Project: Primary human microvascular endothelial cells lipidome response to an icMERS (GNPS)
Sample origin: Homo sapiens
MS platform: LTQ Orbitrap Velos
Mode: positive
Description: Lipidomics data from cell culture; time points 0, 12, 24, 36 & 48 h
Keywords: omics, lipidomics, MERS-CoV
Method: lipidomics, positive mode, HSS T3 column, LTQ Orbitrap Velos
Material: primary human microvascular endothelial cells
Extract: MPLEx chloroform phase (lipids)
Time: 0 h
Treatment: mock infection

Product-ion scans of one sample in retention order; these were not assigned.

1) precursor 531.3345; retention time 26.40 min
(419.301 9999); (475.261 3630); (140.107 1998); (265.178 1114); (264.271 1003); (473.397 867); (404.280 770); (377.306 760); (250.179 622); (309.166 561); (419.194 489); (109.101 433); (95.084 323)

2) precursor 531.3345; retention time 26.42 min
(419.305 9999); (475.368 5000); (513.446 4194); (495.561 1003); (514.477 901); (473.499 890); (457.414 579); (441.425 535); (471.389 433); (404.386 373); (445.428 369); (389.359 314); (501.503 307)

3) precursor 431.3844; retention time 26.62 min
(244.140 9999); (413.300 4470); (312.311 3933); (228.167 3383); (311.327 2793); (173.134 2683); (209.217 1662); (163.159 1454); (375.255 1155); (227.217 1092); (226.190 832); (245.169 771); (414.310 745); (191.240 741); (123.123 629); (149.042 628); (107.081 541); (193.244 537); (305.214 525); (272.151 494); (385.430 489); (373.336 474); (211.167 441); (147.194 430); (343.148 429); (357.254 422); (175.185 412); (321.012 404)

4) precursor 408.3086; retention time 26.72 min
(221.170 9999); (250.224 9857); (266.191 7568); (362.357 6699); (390.395 5854); (249.188 3049); (363.362 2741); (391.319 2218); (222.272 2043); (220.175 1948); (334.396 1352); (389.438 1171); (406.421 1141); (294.198 889); (248.221 806); (123.159 614); (273.336 541); (352.321 503); (267.163 488); (295.274 478); (151.200 402); (366.344 377); (136.079 348); (351.395 303)

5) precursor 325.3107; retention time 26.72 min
(325.308 9999); (109.101 5300); (123.117 4247); (95.085 3398); (97.101 2426); (111.117 2396); (149.133 2314); (121.101 2039); (137.133 1821); (135.117 1720); (307.300 1593); (151.149 1564); (163.149 1539); (293.186 1418); (289.289 1192); (125.096 1111); (107.085 1069); (165.164 922); (129.091 891); (99.080 851); (125.132 816); (111.080 783); (139.112 736); (191.180 704); (249.259 679); (295.202 679); (177.164 672); (157.122 644)

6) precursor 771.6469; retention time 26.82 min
(736.512 9999); (753.699 9706); (754.680 6030); (673.494 4072); (762.613 2778); (659.634 2710); (583.543 2337); (725.661 2256); (460.126 2096); (712.771 2036); (755.299 1992); (697.537 1919); (718.580 1907); (617.427 1806); (727.829 1799); (713.548 1716); (735.555 1710); (663.195 1662); (487.093 1584); (527.714 1577); (726.481 1528); (627.438 1509); (660.544 1455); (430.269 1440); (687.429 1437); (656.790 1427); (601.416 1395); (671.084 1374)

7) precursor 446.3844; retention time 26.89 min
(429.268 9999); (226.237 8080); (428.360 5268); (430.157 4223); (308.246 1272); (346.316 1197); (438.040 1194); (390.412 1155); (383.412 1030); (320.355 964); (411.207 948); (418.494 842); (311.226 749); (373.360 740); (312.294 720); (401.407 704); (208.222 619); (386.358 610); (400.700 602); (302.246 576); (244.302 565); (329.208 565); (388.407 560); (149.162 544); (307.237 530); (101.122 525); (371.221 478); (402.313 471)

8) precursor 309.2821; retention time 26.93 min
(291.289 9999); (165.130 1838); (263.290 1424); (273.274 1355); (179.153 1350); (183.131 1206); (137.079 1157); (225.154 1074); (207.175 1056); (239.194 930); (123.090 873); (211.255 864); (221.166 846); (193.154 839); (151.141 804); (197.198 730); (109.098 673); (95.105 592); (253.191 558); (111.109 490); (97.106 487); (169.152 457); (71.095 396); (235.258 344); (189.106 336); (163.183 325)

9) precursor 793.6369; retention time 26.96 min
(608.712 9999); (775.605 7123); (607.838 5497); (793.644 5454); (408.299 5380); (606.810 3318); (735.581 2639); (652.619 2357); (762.589 2202); (758.547 2121); (776.533 2036); (695.910 1952); (593.344 1698); (733.700 1665); (531.461 1420); (750.531 1302); (651.623 1291); (757.566 1204); (663.670 1146); (198.945 1143); (423.297 1141); (707.393 1127); (654.633 1080); (752.474 1070); (635.512 1064); (748.632 1022); (761.666 1006); (631.505 984)

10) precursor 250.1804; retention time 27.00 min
(250.178 9999); (241.988 2561); (153.070 1131); (233.037 781); (223.977 610); (162.099 376); (174.031 300); (204.138 247); (232.133 160); (95.049 152); (161.096 145); (152.062 130); (175.017 124); (121.087 82)

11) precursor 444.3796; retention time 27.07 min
(311.321 9999); (427.335 3481); (388.319 1140); (345.405 1045); (387.318 1045); (318.228 799); (257.292 779); (371.312 724); (436.451 564); (223.181 550); (323.141 375); (412.306 375); (268.715 352); (328.365 352); (356.278 336); (224.153 334); (342.415 330)

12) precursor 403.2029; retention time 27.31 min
(347.139 9999); (385.329 5195); (217.171 1313); (384.457 755); (386.298 542); (348.192 498); (367.447 485); (357.411 482); (291.197 455); (329.245 387); (283.204 359); (207.212 344); (189.204 327); (300.373 317)

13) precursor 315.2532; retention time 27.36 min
(199.088 9999); (100.994 8769); (99.098 4899); (297.169 3276); (217.165 1788); (57.037 988); (231.243 586); (287.336 499); (298.129 445); (189.114 382); (269.194 371); (241.122 317)

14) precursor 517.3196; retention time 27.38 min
(499.478 9999); (461.421 2944); (391.376 1627); (459.419 1525); (457.437 1493); (500.402 1393); (377.348 1329); (460.500 1258); (387.349 955); (485.387 822); (454.194 820); (404.332 788); (482.448 696); (433.444 682); (443.517 669); (421.449 636); (456.688 613); (235.157 600); (347.368 600); (489.475 577); (221.269 554); (359.391 541); (253.148 507); (441.448 471); (363.386 469); (473.411 464); (149.146 464); (209.145 460)

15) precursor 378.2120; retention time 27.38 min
(360.327 9999); (99.044 9175); (97.065 8559); (378.207 8518); (136.076 7150); (109.101 6355); (332.308 5152); (207.770 4880); (216.971 4725); (220.845 4381)

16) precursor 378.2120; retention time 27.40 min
(360.266 9999); (361.245 8720); (149.089 1830); (97.102 1601); (123.137 1559); (318.243 1549); (248.276 1527); (322.274 1501); (113.095 1213); (111.134 1157); (115.117 1105); (262.208 1081); (234.227 984); (294.315 962); (141.118 914); (101.095 909); (332.240 903); (150.074 895); (137.090 812); (276.161 745); (315.284 704); (220.279 683); (348.366 619); (139.165 615); (71.043 597); (320.395 579); (179.149 568); (177.076 557)

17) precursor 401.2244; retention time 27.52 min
(401.224 9999); (311.295 2107); (345.162 1147); (312.298 559); (383.330 122)

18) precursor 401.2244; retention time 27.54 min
(311.346 9999); (345.179 6347); (383.371 2949); (312.331 2861); (365.376 573); (355.417 446); (384.408 433); (233.186 327)

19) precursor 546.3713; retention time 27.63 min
(529.368 9999); (528.396 7738); (391.356 2632); (511.452 1737); (487.439 1191); (490.342 1146); (510.390 1039); (226.920 890); (488.495 793); (307.191 721); (469.408 631); (486.434 555); (537.849 514); (472.519 510); (502.597 491); (309.253 490); (262.956 476); (470.448 452); (459.473 440); (514.442 421); (279.191 408); (385.427 369); (501.408 352); (376.404 343); (397.817 342); (403.284 342); (519.438 338); (135.120 338)

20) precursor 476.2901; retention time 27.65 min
(459.359 9999); (458.494 1333); (420.306 1142); (441.366 792); (291.193 706); (261.319 364); (385.223 361); (419.397 354); (417.447 317)

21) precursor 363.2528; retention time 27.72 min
(247.108 9999); (251.174 5981); (345.340 4960); (99.121 3239); (149.035 3110); (307.278 2104); (265.212 1193); (279.240 668); (305.307 625); (293.298 503); (219.228 428); (223.221 419); (303.173 384); (191.241 375); (195.198 375); (321.384 358); (233.147 352); (181.226 316); (165.140 300)

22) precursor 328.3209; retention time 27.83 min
(328.324 9999); (310.311 4380); (298.311 2373); (300.327 1500); (212.238 1089); (156.175 967); (311.294 924); (282.316 784); (268.301 370); (267.269 369); (97.101 351); (280.300 324); (111.117 278); (95.085 186); (109.101 153); (216.232 145)

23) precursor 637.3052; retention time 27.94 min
(581.323 9999); (629.032 3254); (393.118 647); (502.895 499); (525.251 400); (619.610 381)

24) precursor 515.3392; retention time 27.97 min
(459.267 9999); (441.256 2519); (403.204 1393); (472.292 421); (471.285 381); (403.304 360)

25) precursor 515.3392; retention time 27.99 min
(459.368 9999); (497.322 4104); (441.263 1975); (498.391 975); (403.350 729); (457.374 412); (402.291 400); (469.535 354); (471.485 317)

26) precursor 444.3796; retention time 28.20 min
(426.402 9999); (427.416 5688); (311.281 4465); (388.263 2927); (223.185 2287); (371.317 1825); (224.175 1647); (318.311 1452); (409.282 976); (408.346 878); (381.326 799); (123.124 737); (384.447 673); (268.303 500); (323.246 425); (345.357 394); (178.177 320); (369.189 320); (195.207 318); (416.502 318)

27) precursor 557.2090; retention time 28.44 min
(539.977 9999); (340.058 1498); (183.150 1304); (548.970 909); (538.369 412); (501.370 366)

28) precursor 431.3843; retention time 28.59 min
(244.146 9999); (228.204 5854); (173.149 2385); (413.457 2279); (227.286 1737); (163.188 1532); (375.239 1385); (198.209 1180); (181.154 1081); (226.248 764); (193.173 743); (191.170 738); (175.216 718); (149.177 603); (312.386 514); (386.315 480); (414.417 477); (211.094 428); (208.196 406); (343.173 393); (412.779 371); (123.080 349); (135.129 345); (107.126 339); (357.322 318); (385.383 309)

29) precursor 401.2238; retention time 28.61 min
(345.148 9999); (383.373 5424); (311.325 4760); (365.313 1261); (312.292 1102); (382.469 929); (384.412 809); (149.181 753); (346.240 704); (233.076 625); (355.244 573); (275.156 449); (343.314 368); (195.232 359); (279.280 341); (217.261 337); (327.301 314)

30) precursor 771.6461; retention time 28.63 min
(474.394 9999); (473.361 7533); (753.734 4528); (754.639 3269); (284.356 2710); (673.640 2272); (762.703 1963); (459.277 1902); (577.670 1673); (711.702 1623); (713.674 1483); (418.412 1258); (630.811 1201); (692.499 1172); (748.359 1147); (352.221 1108); (735.820 1047); (433.426 1040); (697.579 1023); (601.547 1003); (736.734 998); (567.166 992); (465.441 962); (709.832 947); (340.145 892); (543.495 889); (255.310 809); (311.804 791)

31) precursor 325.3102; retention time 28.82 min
(325.307 9999); (109.101 2616); (307.300 2405); (97.101 2082); (123.117 1858); (111.117 1781); (95.085 1600); (149.133 1525); (151.148 1102); (137.133 1018); (121.101 980); (289.289 906); (125.096 874); (191.180 823); (163.148 783); (135.117 667); (107.086 618); (135.081 611); (165.164 602); (177.164 586); (125.133 560); (99.080 538); (139.112 482); (167.143 444); (179.179 422); (233.227 384); (267.267 379); (97.065 375)

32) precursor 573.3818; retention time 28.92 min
(564.672 9999); (563.910 7070); (555.480 6982); (556.320 1515); (461.543 1329); (517.449 1282); (515.474 1257); (554.393 1010); (537.433 875); (485.419 742); (438.133 732); (351.910 632); (529.505 615); (317.261 580); (565.599 564); (255.144 546); (441.334 512); (460.439 503); (443.466 471); (513.559 448); (439.302 445); (425.395 436); (203.189 431); (453.511 424); (307.256 418); (473.379 395); (426.496 392); (497.264 390)

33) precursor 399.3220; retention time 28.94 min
(299.150 9999); (381.403 7284); (382.394 1559); (199.071 1494); (343.310 1417); (183.200 740); (353.334 740); (287.220 702); (311.259 525); (352.417 503); (255.279 327); (354.420 317)

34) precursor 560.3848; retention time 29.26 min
(227.201 9999); (459.266 9287); (403.204 9173); (515.329 3731); (228.204 3246); (309.279 3120); (421.401 3034); (448.412 1988); (347.141 850); (171.139 584); (417.220 430); (155.070 406); (102.128 379); (95.085 320); (133.087 318); (473.293 312)

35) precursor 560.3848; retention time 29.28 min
(515.325 9999); (543.418 1705); (227.165 1374); (448.385 1052); (421.491 1031); (542.476 662); (309.346 547); (473.323 459); (228.179 392)

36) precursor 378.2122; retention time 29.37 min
(361.270 9999); (360.323 8344); (322.304 1266); (248.036 1238); (262.083 1133); (247.186 1007); (137.154 976); (276.028 974); (149.080 940); (333.326 939); (249.122 878); (155.181 801); (304.759 734); (266.265 709); (157.118 692); (114.083 657); (295.187 637); (336.404 609); (321.667 589); (231.150 573); (290.331 558); (226.275 537); (260.270 518); (241.115 492); (111.144 483); (142.109 461); (306.309 449); (210.248 432)

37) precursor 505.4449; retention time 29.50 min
(393.365 9999); (487.521 3603); (496.885 3559); (281.181 2846); (488.418 2678); (497.523 1444); (505.450 859); (351.410 677); (239.181 442); (447.427 391); (394.371 377); (240.163 350); (417.431 312)

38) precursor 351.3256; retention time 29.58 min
(351.323 9999); (109.101 2746); (155.107 2295); (123.117 2270); (113.060 1615); (137.133 1388); (333.316 1387); (95.085 1329); (151.148 1271); (97.101 1227); (111.117 1197); (309.316 1151); (293.284 1147); (165.164 1014); (275.273 926); (121.101 686); (149.133 680); (315.305 664); (137.096 586); (183.139 585); (125.132 526); (125.096 425); (123.080 409); (197.153 394); (163.148 374); (169.159 346); (189.165 322); (193.196 296)

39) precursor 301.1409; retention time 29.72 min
(283.054 9999); (240.241 6181); (284.100 5978); (245.245 4758); (217.128 3787); (231.229 2207); (259.222 2044); (241.187 1849); (175.162 1669); (133.049 1532); (191.134 1492); (135.165 1378); (255.274 1352); (263.757 1134); (205.228 1115); (215.154 1020); (197.037 999); (137.101 984); (177.156 979); (188.129 978); (273.138 929); (121.151 803); (131.061 759); (187.145 742); (227.267 695); (243.277 674); (124.104 662); (203.205 639)

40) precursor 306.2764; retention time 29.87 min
(288.327 9999); (289.226 3625); (178.960 2722); (251.149 2201); (250.187 2091); (208.234 1638); (271.238 1372); (222.247 1269); (135.041 1083); (180.179 978); (169.190 815); (111.068 805); (203.139 782); (248.276 643); (95.078 635); (218.139 565); (150.188 549); (109.008 529); (262.298 464); (253.050 395); (243.273 390); (115.071 373); (239.116 373); (270.236 345); (152.106 343); (249.242 330); (195.234 324); (244.192 317)

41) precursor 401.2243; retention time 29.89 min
(383.361 9999); (345.193 8197); (365.362 4299); (355.231 1042); (275.262 819); (257.323 720); (346.294 696); (149.139 630); (300.319 624); (203.222 599); (175.216 590); (271.179 551); (384.356 547); (219.230 538); (341.096 520); (253.304 518); (189.115 513); (247.223 511); (191.235 494); (233.205 475); (215.225 471); (163.108 456); (217.199 448); (312.380 430); (392.938 410); (243.241 386); (229.206 374); (343.260 354)

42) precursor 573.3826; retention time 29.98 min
(555.391 9999); (564.481 1550); (515.359 1463); (461.508 1327); (287.358 1037); (556.505 944); (517.542 828); (513.500 753); (538.628 523); (527.467 468); (419.462 449); (499.289 395); (565.128 379); (537.588 374); (557.548 360); (485.470 353)

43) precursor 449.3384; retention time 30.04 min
(431.418 9999); (389.457 1598); (393.340 984); (391.396 951); (375.252 737); (432.386 693); (165.162 513); (421.519 504); (376.244 352); (151.181 350)

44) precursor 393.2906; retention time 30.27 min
(281.130 9999); (149.020 7626); (150.016 7236); (280.172 6269); (375.401 6254); (151.033 5971); (376.311 3510); (113.089 2773); (335.329 2416); (114.106 2125); (168.025 2087); (166.986 1571); (279.190 1463); (263.123 1446); (169.037 1089); (262.056 1013); (109.110 944); (357.388 618); (260.992 538); (137.168 503); (333.313 437); (309.216 427); (233.247 370); (191.233 369); (165.215 345); (291.144 312)

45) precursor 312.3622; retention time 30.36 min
(295.312 9999); (294.228 6205); (276.236 1965); (270.287 1012); (252.141 947); (150.196 615); (214.224 581); (125.148 544); (180.195 513); (151.180 501); (284.224 481); (95.106 433); (183.231 412); (240.298 410); (225.164 374); (165.119 374); (93.077 373); (236.983 347); (186.181 346); (109.135 332); (98.084 331)

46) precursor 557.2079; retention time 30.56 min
(540.098 9999); (340.055 1273); (183.097 1232); (501.478 798); (538.765 793); (549.042 616); (371.350 475); (499.512 409)

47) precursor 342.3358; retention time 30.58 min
(324.394 9999); (314.352 5976); (325.382 865); (268.335 597); (314.968 497); (282.318 434); (285.812 426); (80.933 424); (111.111 377); (171.134 369)

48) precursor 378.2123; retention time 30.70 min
(361.338 9999); (360.397 6147); (322.216 2536); (248.199 1538); (97.135 1147); (111.040 893); (157.181 857); (115.130 817); (141.083 767); (342.886 724); (285.068 647); (262.269 635); (265.322 625); (266.302 584); (350.388 546); (195.182 491); (138.143 485); (320.263 484); (318.269 478); (254.303 469); (359.713 465); (294.261 446); (304.262 383); (234.281 378); (219.135 372); (252.212 363); (362.352 358); (238.255 338)

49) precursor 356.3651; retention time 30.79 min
(338.343 9999); (295.300 3360); (282.280 1192); (314.342 966); (300.326 916); (296.331 854); (326.342 802); (100.076 770); (328.358 630); (310.347 602); (308.331 536); (286.010 496); (314.926 409); (285.010 402); (310.308 383); (300.168 370); (325.324 361); (312.329 307); (90.881 306)

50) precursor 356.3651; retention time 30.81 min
(338.380 9999); (295.331 1174); (310.366 1114); (339.325 959); (300.345 392); (314.342 390)

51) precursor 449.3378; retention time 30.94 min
(431.345 9999); (389.357 1413); (391.374 1260); (393.161 1059); (432.247 796); (413.480 785); (165.126 659); (403.362 537); (375.367 534); (137.091 445); (323.310 402); (376.261 365); (291.250 357); (337.364 353); (151.161 309); (421.362 308); (319.315 304)
